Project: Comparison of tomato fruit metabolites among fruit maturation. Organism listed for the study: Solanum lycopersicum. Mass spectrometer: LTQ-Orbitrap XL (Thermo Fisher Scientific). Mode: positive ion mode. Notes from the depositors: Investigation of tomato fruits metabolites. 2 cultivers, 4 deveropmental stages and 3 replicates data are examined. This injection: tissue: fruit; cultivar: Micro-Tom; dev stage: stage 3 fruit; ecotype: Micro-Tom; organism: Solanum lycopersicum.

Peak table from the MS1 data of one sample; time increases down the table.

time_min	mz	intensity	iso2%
24.75	163.060	5.0e5	-
24.79	576.389	2.2e7	-
24.79	1032.537	1.6e7	19
24.79	525.286	1.4e7	-
24.79	414.337	3.4e6	4
24.79	114.727	1.1e6	-
24.79	435.746	8.1e5	-
24.79	738.442	7.8e5	10
24.79	516.772	5.4e5	-
24.79	870.485	5.0e5	14
24.79	369.725	4.3e5	-
24.79	535.750	3.5e5	-
24.92	827.260	3.7e6	12
24.95	607.320	4.1e5	-
24.95	954.091	3.9e5	-
24.95	1090.389	3.7e5	-
24.95	1017.630	3.6e5	-
25.06	1063.532	7.7e5	-
25.06	1098.569	5.6e5	-
25.08	636.410	2.2e7	8
25.08	555.296	1.3e7	-
25.08	474.358	3.7e6	5
25.08	798.464	8.1e5	11
25.08	546.783	6.2e5	-
25.08	930.506	4.8e5	18
25.08	399.735	3.7e5	-
25.10	1092.558	9.0e6	19
25.10	541.299	4.8e6	-
25.10	1064.563	4.3e6	17
25.10	465.756	7.3e5	-
25.10	121.396	6.0e5	-
25.16	650.390	3.8e5	8
25.25	114.951	8.7e5	-
25.27	145.050	6.6e5	-
25.29	902.511	3.5e6	13
25.29	544.739	4.2e5	-
25.31	115.062	4.0e6	-
25.33	114.951	6.5e6	-
25.33	536.758	1.2e6	-
25.33	295.107	4.8e5	-
25.35	1034.553	1.1e8	18
25.35	526.293	6.7e7	-
25.35	163.060	3.8e6	-
25.35	145.050	1.2e6	-
25.35	115.174	1.1e6	-
25.35	289.706	8.5e5	-
25.35	695.714	6.3e5	-
25.35	358.172	3.5e5	-
25.37	578.405	1.7e8	7
25.37	295.102	2.9e7	1
25.37	416.352	2.8e7	3
25.37	457.155	2.2e7	2
25.37	325.113	1.4e7	2
25.37	1035.055	9.6e6	3
25.37	740.458	6.7e6	10
25.37	872.500	4.9e6	13
25.37	436.754	4.8e6	-
25.37	517.780	4.4e6	-
25.37	370.733	2.7e6	-
25.37	690.038	2.5e6	-
25.37	451.759	2.4e6	-
25.37	619.208	2.2e6	-
25.37	487.166	2.2e6	-
25.37	259.081	1.5e6	-
25.37	355.727	1.4e6	-
25.37	241.071	1.0e6	-
25.37	528.771	7.9e5	-
25.37	806.479	7.8e5	-
25.37	127.039	6.7e5	-
25.37	115.039	6.3e5	-
25.37	144.601	5.9e5	-
25.37	540.309	5.8e5	-
25.37	115.006	5.6e5	-
25.37	258.639	3.5e5	-
25.39	115.062	3.5e6	-
25.39	710.447	1.1e6	10
25.39	1034.516	8.4e5	-
25.39	579.423	5.4e5	-
25.39	526.312	5.0e5	-
25.39	526.808	3.5e5	-
25.39	474.182	3.5e5	-
25.41	114.951	7.3e6	-
25.41	1067.572	4.5e6	-
25.41	457.143	4.0e5	-
25.47	1066.050	8.6e5	-
25.47	118.506	6.6e5	-
25.49	1065.547	2.1e7	12
25.49	1068.071	5.7e6	-
25.49	1100.585	4.8e6	16
25.49	1068.574	3.5e6	-
25.49	741.442	2.8e6	9
25.49	1101.087	2.0e6	-
25.49	579.390	1.9e6	7
25.49	1059.055	1.7e6	-
25.49	1074.061	1.7e6	-
25.49	118.395	1.3e6	-
25.49	578.389	1.1e6	-
25.49	1050.051	1.1e6	-
25.49	1082.575	4.3e5	27
25.49	904.502	3.5e5	-
25.51	578.357	4.1e5	-
25.55	1034.501	3.6e5	-
25.63	163.060	1.9e6	-
25.67	115.062	1.1e6	-
25.75	636.411	6.6e5	8
25.75	555.296	4.0e5	-
26.16	1004.542	1.3e6	16
26.16	511.288	6.1e5	-
26.21	903.495	1.3e6	15
26.38	811.265	1.1e6	9
26.41	102.091	5.0e5	-
26.50	696.192	2.7e6	8
26.50	679.166	7.0e5	8
26.50	499.123	5.9e5	3
26.50	517.134	5.4e5	3
26.72	807.345	4.9e5	9
26.94	1181.595	3.9e5	22
26.97	102.091	4.9e5	-
27.10	807.345	8.0e5	10
27.10	645.292	4.5e5	8
27.26	1048.568	9.1e5	19
27.26	533.301	7.7e5	-
27.26	592.421	7.6e5	6
27.45	102.091	4.7e5	-
27.67	102.091	5.1e5	-
27.95	102.091	4.5e5	-
27.97	153.018	3.7e5	-
28.05	570.105	4.1e5	-
28.07	273.070	1.2e6	-
28.07	368.021	7.7e5	-
28.09	153.018	7.6e5	-
28.09	275.080	7.5e5	-
28.09	273.061	4.9e5	-
28.09	273.090	4.3e5	-
28.13	147.044	4.5e5	-
28.17	273.075	9.3e7	1
28.19	569.102	1.3e6	-
28.19	598.056	6.1e5	-
28.22	273.083	9.9e5	99
28.22	273.086	5.4e5	-
28.53	102.091	5.1e5	-
28.86	303.086	1.2e6	1
29.03	102.091	4.6e5	-
29.17	102.091	4.8e5	-
29.50	102.091	4.5e5	-
29.59	244.191	3.6e5	-
29.98	102.091	4.6e5	-
30.50	102.091	4.5e5	-
30.99	102.091	4.1e5	-
31.08	249.206	6.2e5	-
31.08	102.091	4.2e5	-
31.58	380.032	6.2e5	-
31.58	102.091	4.7e5	-
31.58	121.499	4.0e5	-
31.64	1093.237	8.2e6	-
31.64	1092.986	6.4e6	-
31.64	1092.736	2.6e6	-
31.64	376.038	2.0e6	-
31.64	121.499	5.7e5	-
31.64	121.471	5.6e5	-
31.64	121.443	4.4e5	-
31.64	121.527	4.0e5	-
31.71	378.035	1.9e6	-
31.89	810.916	6.8e5	-
31.89	102.091	4.5e5	-
31.92	1107.492	4.6e5	-
32.00	810.415	7.8e5	-
33.00	228.196	5.8e5	-
33.23	577.373	6.0e5	7
33.39	102.091	4.1e5	-
33.75	102.091	4.1e5	-
34.28	102.091	4.0e5	-
34.42	102.091	3.9e5	-
34.65	102.091	4.1e5	-
34.86	102.091	3.5e5	-
34.89	253.086	2.1e6	1
35.07	102.091	3.7e5	-
35.67	102.091	3.8e5	-
35.96	102.091	3.9e5	-
37.29	102.091	3.9e5	-
38.14	102.091	3.9e5	-
38.43	102.091	3.7e5	-
38.73	102.091	3.7e5	-
39.06	316.285	4.4e5	1
39.09	102.091	3.5e5	-
39.99	102.091	3.6e5	-
40.25	654.333	1.4e6	7
40.74	288.253	5.1e5	-
40.74	102.091	3.5e5	-
40.90	318.300	9.8e5	2
41.25	102.091	3.5e5	-
41.78	102.091	3.7e5	-
41.81	443.233	3.7e5	4
42.24	102.091	3.5e5	-
43.30	235.180	3.4e6	-
46.89	433.258	5.1e5	-
47.88	316.285	6.0e5	2
48.14	607.265	4.3e5	5
52.17	228.232	4.4e5	-
53.36	556.442	3.8e5	5
53.53	512.416	3.9e5	4
53.59	468.389	3.8e5	4
54.39	254.248	7.5e5	2
54.88	344.316	4.2e5	2
54.98	724.411	3.6e5	8
56.35	702.536	5.1e5	9
56.56	658.510	8.3e5	8
56.68	614.484	1.0e6	6
56.88	570.457	1.3e6	5
56.94	280.263	3.9e5	2
57.03	526.431	1.3e6	4
57.23	482.405	1.2e6	4
57.45	438.379	9.6e5	-
57.54	394.353	4.9e5	-
57.61	377.326	3.8e5	-
59.61	716.552	4.2e5	-
59.64	256.263	4.8e5	1
59.83	352.321	5.0e5	2
59.89	672.525	6.4e5	8
60.14	628.499	8.5e5	6
60.32	584.473	1.0e6	5
60.61	540.447	1.1e6	5
60.77	496.421	1.1e6	-
61.07	452.394	8.8e5	-
61.35	408.368	4.6e5	-
61.35	391.342	3.4e5	2
61.49	282.279	3.8e6	2
66.64	637.305	1.7e6	7
66.64	654.332	1.1e6	7
67.75	386.275	3.5e5	-
67.81	359.316	4.0e5	-
74.30	338.342	1.1e6	3
97.89	141.959	5.0e5	-
97.91	139.988	2.4e6	33
97.91	111.020	1.9e6	-
97.91	184.986	1.8e6	-
97.91	112.018	7.6e5	-
97.91	167.013	4.5e5	-
97.94	182.985	1.6e6	-
97.94	141.959	1.2e6	-
97.94	113.964	5.3e5	-
97.94	287.889	4.3e5	81
97.94	138.995	3.7e5	27
97.96	158.003	5.6e5	-
97.96	132.004	4.5e5	-
97.99	141.959	1.0e6	-
98.02	154.990	6.2e5	2
98.02	113.964	5.8e5	-
98.19	158.003	9.5e5	-
98.31	158.003	9.7e5	-
98.31	132.004	4.9e5	-
98.37	113.964	4.3e5	-
98.46	141.959	1.0e6	-
98.57	141.959	1.1e6	-
98.66	141.959	1.1e6	-
98.69	113.964	4.3e5	-
98.78	182.985	1.3e6	-
98.78	158.003	7.9e5	-
98.83	141.959	1.0e6	-
98.89	201.008	8.8e5	-
98.95	182.985	1.2e6	-
98.95	158.003	7.3e5	-
98.98	102.091	3.8e5	-
99.01	141.959	9.8e5	-
99.01	201.008	8.4e5	-
99.17	141.959	9.7e5	-
99.31	102.091	4.7e5	-
99.34	182.985	1.1e6	-
